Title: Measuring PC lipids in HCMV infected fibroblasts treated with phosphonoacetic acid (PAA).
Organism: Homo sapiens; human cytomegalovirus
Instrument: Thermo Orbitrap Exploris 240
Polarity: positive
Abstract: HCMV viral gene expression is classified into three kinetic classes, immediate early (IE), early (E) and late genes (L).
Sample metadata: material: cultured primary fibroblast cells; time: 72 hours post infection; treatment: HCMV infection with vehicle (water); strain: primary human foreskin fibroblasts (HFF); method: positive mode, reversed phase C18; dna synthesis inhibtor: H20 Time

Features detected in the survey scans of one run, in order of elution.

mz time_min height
805.5498 8.65 1.8e5
277.1798 8.65 1.6e5
719.5408 8.65 1.1e5
606.4724 8.65 9.9e4
603.5345 8.66 4.0e5
708.7028 8.66 2.0e5
849.6838 8.66 1.8e5
698.2545 8.66 1.5e5
803.5731 8.66 1.4e5
372.3190 8.66 1.1e5
518.3838 8.66 9.0e4
240.2322 8.66 8.4e4
897.7872 8.68 5.7e5
656.5958 8.68 5.5e5
911.8022 8.68 4.9e5
820.7018 8.68 4.7e5
721.7181 8.68 4.5e5
865.6500 8.68 1.5e5
660.6139 8.68 1.2e5
776.6153 8.68 9.6e4
704.6186 8.69 7.8e5
876.6684 8.69 7.4e5
667.6904 8.69 7.4e5
939.8328 8.69 7.0e5
746.6657 8.69 6.2e5
732.6491 8.69 4.2e5
718.6344 8.69 3.8e5
683.5007 8.69 3.1e5
730.6131 8.69 2.5e5
644.5614 8.69 2.4e5
693.6867 8.69 2.4e5
926.8208 8.69 2.0e5
684.6500 8.69 1.9e5
768.5531 8.69 1.3e5
692.5226 8.69 1.2e5
682.4865 8.69 9.9e4
667.5270 8.71 6.4e5
806.6034 8.71 3.5e5
828.5833 8.71 1.3e5
788.6479 8.71 9.5e4
850.6673 8.73 5.2e5
672.6288 8.73 3.7e5
896.6361 8.73 2.7e5
812.6486 8.73 1.6e5
394.2935 8.74 1.5e5
654.6188 8.74 1.4e5
773.7501 8.74 9.7e4
566.8887 8.74 8.6e4
712.4868 8.74 6.5e4
311.2343 8.74 6.2e4
835.6661 8.76 4.2e5
548.5035 8.76 3.4e5
1024.7628 8.76 2.3e5
1002.7810 8.76 2.3e5
626.5720 8.76 1.8e5
901.6722 8.76 1.2e5
710.6654 8.76 1.2e5
560.4307 8.76 8.9e4
1000.6209 8.76 8.6e4
629.5510 8.76 8.5e4
394.3465 8.76 7.9e4
236.1726 8.76 7.5e4
874.6533 8.77 5.6e5
794.6416 8.77 7.4e4
775.6075 8.77 7.4e4
814.7144 8.79 8.7e5
836.6972 8.79 6.6e5
660.6301 8.79 3.7e5
851.6713 8.79 2.5e5
706.6129 8.79 1.9e5
923.6610 8.79 1.4e5
761.7491 8.79 1.3e5
689.5899 8.79 1.2e5
701.4095 8.79 1.2e5
916.6784 8.79 8.6e4
826.6677 8.81 7.2e5
869.6822 8.81 6.2e5
892.6797 8.81 4.6e5
838.1840 8.81 1.7e5
642.6182 8.81 1.7e5
842.5904 8.81 1.1e5
935.6497 8.81 1.1e5
1041.6432 8.81 9.9e4
763.5971 8.81 7.1e4
824.6148 8.82 3.4e5
1109.6310 8.82 3.3e5
905.6700 8.82 1.7e5
778.5899 8.82 1.6e5
944.5586 8.82 6.7e4
681.6865 8.84 9.3e5
695.7019 8.84 8.3e5
1034.8720 8.84 4.8e5
666.6511 8.84 4.7e5
660.5687 8.84 3.8e5
922.6580 8.84 3.4e5
834.6379 8.84 3.2e5
778.5537 8.84 1.8e5
737.7134 8.84 1.3e5
1245.6066 8.84 1.1e5
562.4017 8.84 9.9e4
294.9388 8.84 9.0e4
826.7126 8.85 8.5e5
848.6953 8.85 7.7e5
850.6294 8.85 5.5e5
863.6973 8.85 4.2e5
900.6692 8.85 2.1e5
885.7870 8.85 1.8e5
840.6954 8.85 1.6e5
819.7125 8.85 1.2e5
899.8029 8.85 1.2e5
577.4210 8.85 8.5e4
928.8370 8.85 8.2e4
547.4185 8.85 6.3e4
832.2401 8.87 8.7e5
642.5665 8.87 3.7e5
853.6536 8.87 3.4e5
810.6368 8.87 3.2e5
1110.6350 8.87 2.0e5
577.5168 8.87 2.0e5
614.6078 8.87 1.9e5
918.6946 8.87 1.8e5
872.6108 8.87 1.7e5
895.6406 8.87 1.4e5
832.6189 8.87 8.2e4
244.2270 8.87 7.2e4
806.5856 8.89 4.1e5
555.5346 8.89 2.7e5
590.4779 8.89 1.2e5
447.3469 8.89 1.1e5
813.6543 8.89 1.1e5
1296.2506 8.90 9.4e5
763.7288 8.90 5.3e5
212.2009 8.90 4.2e5
612.6081 8.90 2.9e5
864.7004 8.90 2.6e5
313.2738 8.90 1.9e5
857.6821 8.90 1.4e5
908.2585 8.90 1.1e5
880.6758 8.90 1.1e5
876.6519 8.90 9.9e4
614.5716 8.92 8.6e5
1267.1493 8.92 1.8e5
526.4310 8.92 1.5e5
999.6724 8.92 1.4e5
430.3891 8.92 1.3e5
520.3997 8.92 1.0e5
1075.7137 8.92 8.8e4
579.5346 8.93 9.1e5
619.5268 8.93 6.3e5
698.6655 8.93 6.0e5
656.6186 8.93 5.9e5
894.6943 8.93 4.0e5
776.6518 8.93 3.1e5
684.6477 8.93 2.8e5
671.6366 8.93 1.9e5
654.6387 8.93 1.5e5
313.1434 8.93 6.9e4
424.8971 8.93 6.2e4
852.6466 8.95 4.6e5
856.6781 8.95 2.1e5
635.5007 8.95 1.6e5
601.5172 8.95 1.4e5
570.4572 8.95 1.2e5
563.5391 8.97 2.3e5
640.6235 8.97 2.0e5
582.5537 8.97 2.0e5
682.6703 8.97 1.8e5
579.5819 8.97 1.5e5
841.6495 8.97 7.5e4
721.5938 8.97 6.4e4
581.5502 8.98 3.1e5
606.6183 8.98 3.0e5
603.5326 8.98 2.7e5
878.6645 8.98 1.9e5
848.6520 8.98 8.8e4
624.6276 9.00 6.8e5
748.6816 9.00 5.7e5
706.6343 9.00 5.6e5
669.5425 9.00 5.0e5
734.6654 9.00 3.0e5
720.6499 9.00 2.6e5
685.5165 9.00 2.5e5
339.2892 9.00 2.3e5
646.6107 9.00 1.2e5
842.5904 9.00 1.0e5
763.5977 9.00 8.7e4
688.6232 9.00 8.5e4
629.5513 9.00 8.0e4
779.5565 9.00 7.9e4
612.1828 9.00 6.8e4
696.6503 9.01 8.2e5
775.7652 9.01 6.1e5
656.6345 9.01 5.9e5
710.6653 9.01 5.9e5
696.6262 9.01 4.5e5
661.5165 9.01 3.5e5
668.6547 9.01 2.9e5
747.7341 9.01 2.8e5
733.7181 9.01 2.7e5
341.3050 9.01 2.2e5
1035.8197 9.01 2.2e5
605.5502 9.03 5.0e5
761.7496 9.03 3.3e5
897.6388 9.03 6.7e4
632.6341 9.05 8.0e5
733.7547 9.05 3.3e5
690.6033 9.05 2.8e5
752.7668 9.05 2.2e5
719.7394 9.05 1.8e5
732.6502 9.05 1.5e5
760.6814 9.05 8.6e4
844.7318 9.05 7.6e4
762.2190 9.05 7.2e4
236.1726 9.05 7.0e4
786.6370 9.06 4.3e5
672.6270 9.06 3.3e5
927.8335 9.06 2.7e5
774.6971 9.06 1.5e5
695.5586 9.06 1.3e5
726.5030 9.06 9.1e4
238.1671 9.06 6.9e4
723.7338 9.08 6.0e5
658.6106 9.08 6.0e5
941.8488 9.08 5.0e5
709.7178 9.08 4.4e5
899.8025 9.08 4.0e5
829.7158 9.08 3.7e5
822.7173 9.08 3.2e5
913.8179 9.08 3.1e5
695.7023 9.08 2.2e5
808.6189 9.08 1.3e5
672.5917 9.08 7.6e4
640.6625 9.08 6.8e4
591.4366 9.08 6.7e4
844.6789 9.09 7.3e5
802.6674 9.09 6.8e5
680.6661 9.09 1.6e5
788.6500 9.09 1.6e5
836.6517 9.09 1.0e5
646.5767 9.09 9.4e4
852.6834 9.11 4.2e5
888.7261 9.11 1.5e5
866.7440 9.11 1.3e5
876.6854 9.11 1.3e5
708.6287 9.11 9.5e4
311.2345 9.11 9.2e4
306.2905 9.11 6.3e4
828.6831 9.13 4.9e5
644.6336 9.13 4.2e5
763.7649 9.13 3.7e5
812.6522 9.13 3.6e5
684.6281 9.13 2.8e5
678.6036 9.13 1.3e5
631.5657 9.13 9.0e4
706.6817 9.13 7.9e4
239.2248 9.13 7.7e4
567.5731 9.13 7.3e4
666.6030 9.14 6.4e5
841.7156 9.14 3.7e5
750.6979 9.14 3.5e5
671.5585 9.14 2.7e5
708.6503 9.14 2.6e5
722.6661 9.14 2.0e5
736.6810 9.14 1.8e5
240.2323 9.14 8.0e4
821.5209 9.14 7.0e4
853.6872 9.16 2.8e5
834.5238 9.16 1.6e5
621.6292 9.16 1.3e5
1028.6509 9.16 1.0e5
687.5326 9.16 9.9e4
712.6809 9.16 6.9e4
830.6904 9.16 6.5e4
819.5170 9.17 2.9e5
892.6777 9.17 2.3e5
649.5926 9.17 1.4e5
873.7048 9.17 9.8e4
217.1070 9.17 7.4e4
722.7491 9.17 7.2e4
692.5220 9.19 7.9e4
548.5399 9.19 7.1e4
880.7085 9.19 6.4e4
712.4864 9.19 6.3e4
906.2593 9.21 4.7e5
1030.8054 9.21 1.9e5
520.4359 9.21 7.8e4
1035.7595 9.21 7.4e4
356.9095 9.21 6.6e4
721.5565 9.21 6.5e4
558.4513 9.21 6.3e4
829.6872 9.22 2.1e5
902.6887 9.22 7.9e4
467.4934 9.22 6.7e4
852.6453 9.24 6.4e5
874.6235 9.24 2.1e5
1010.6018 9.25 1.1e5
661.6165 9.25 9.2e4
444.4047 9.25 8.2e4
856.6784 9.27 7.2e5
878.6610 9.27 2.0e5
536.1653 9.27 8.6e4
244.2272 9.27 8.6e4
878.6995 9.29 4.0e5
1056.8193 9.29 1.7e5
419.3157 9.29 1.3e5
845.7383 9.29 9.5e4
900.6419 9.29 9.0e4
804.6041 9.29 8.0e4
318.2444 9.29 7.6e4
468.3892 9.29 6.8e4
688.6003 9.30 8.9e5
1301.2841 9.30 4.8e5
920.7103 9.30 4.5e5
897.7135 9.30 3.9e5
765.7444 9.30 3.5e5
808.6036 9.30 3.2e5
822.6732 9.30 2.9e5
614.6232 9.30 2.6e5
610.1840 9.30 1.9e5
526.4310 9.30 1.7e5
944.7099 9.30 1.0e5
814.5571 9.30 9.2e4
221.1172 9.30 8.4e4
762.2180 9.30 8.3e4
612.1828 9.30 8.0e4
467.3824 9.30 7.6e4
903.6919 9.30 7.2e4
443.2199 9.30 7.0e4
207.1856 9.30 6.9e4
665.5688 9.30 6.9e4
614.4833 9.30 6.7e4
701.4094 9.30 6.6e4
855.7026 9.32 1.1e5
906.2597 9.33 9.1e4
278.2455 9.33 6.3e4
698.6422 9.35 9.4e5
763.7653 9.35 7.0e5
896.7097 9.35 6.0e5
843.7312 9.35 4.7e5
749.7499 9.35 4.6e5
735.7339 9.35 4.4e5
720.6977 9.35 2.3e5
714.6165 9.35 1.7e5
776.7134 9.35 9.4e4
946.7250 9.35 8.9e4
583.5659 9.35 8.2e4
1089.9244 9.35 8.2e4
692.6186 9.37 1.8e5
670.5972 9.37 1.6e5
865.7138 9.37 8.4e4
896.6359 9.38 9.6e4
880.6777 9.38 8.1e4
562.4461 9.38 7.5e4
698.6658 9.40 8.0e5
712.6814 9.40 5.5e5
663.5324 9.40 2.8e5
669.6141 9.40 2.1e5
823.6767 9.40 2.1e5
1037.8350 9.40 1.7e5
341.3051 9.40 1.7e5
706.5380 9.42 7.8e4
590.4778 9.42 7.7e4
438.3785 9.42 6.4e4
884.7100 9.43 2.0e5
248.0255 9.43 9.6e4
673.5744 9.43 8.5e4
394.3464 9.43 8.2e4
693.7232 9.43 8.1e4
634.6494 9.45 8.8e5
735.7697 9.45 3.3e5
721.7545 9.45 2.2e5
668.6185 9.45 1.9e5
674.6435 9.45 1.9e5
570.4573 9.45 1.0e5
752.7138 9.45 9.8e4
850.6112 9.45 8.1e4
710.6662 9.45 7.2e4
591.4368 9.45 6.7e4
808.5830 9.45 6.5e4
369.3517 9.45 6.5e4
815.6710 9.45 6.4e4
768.5529 9.45 6.3e4
355.0698 9.45 6.3e4
753.7806 9.46 2.3e5
768.7232 9.46 1.2e5
753.7158 9.46 1.1e5
739.7642 9.46 1.0e5
711.7333 9.46 9.2e4
531.4620 9.46 8.5e4
725.7488 9.46 7.7e4
625.2364 9.46 6.6e4
866.6625 9.46 6.2e4
660.6141 9.48 1.9e5
689.5845 9.48 1.6e5
556.2548 9.48 7.2e4
864.6254 9.48 6.7e4
213.2042 9.48 6.2e4
367.3360 9.50 3.0e5
678.6759 9.50 2.2e5
660.6656 9.50 1.8e5
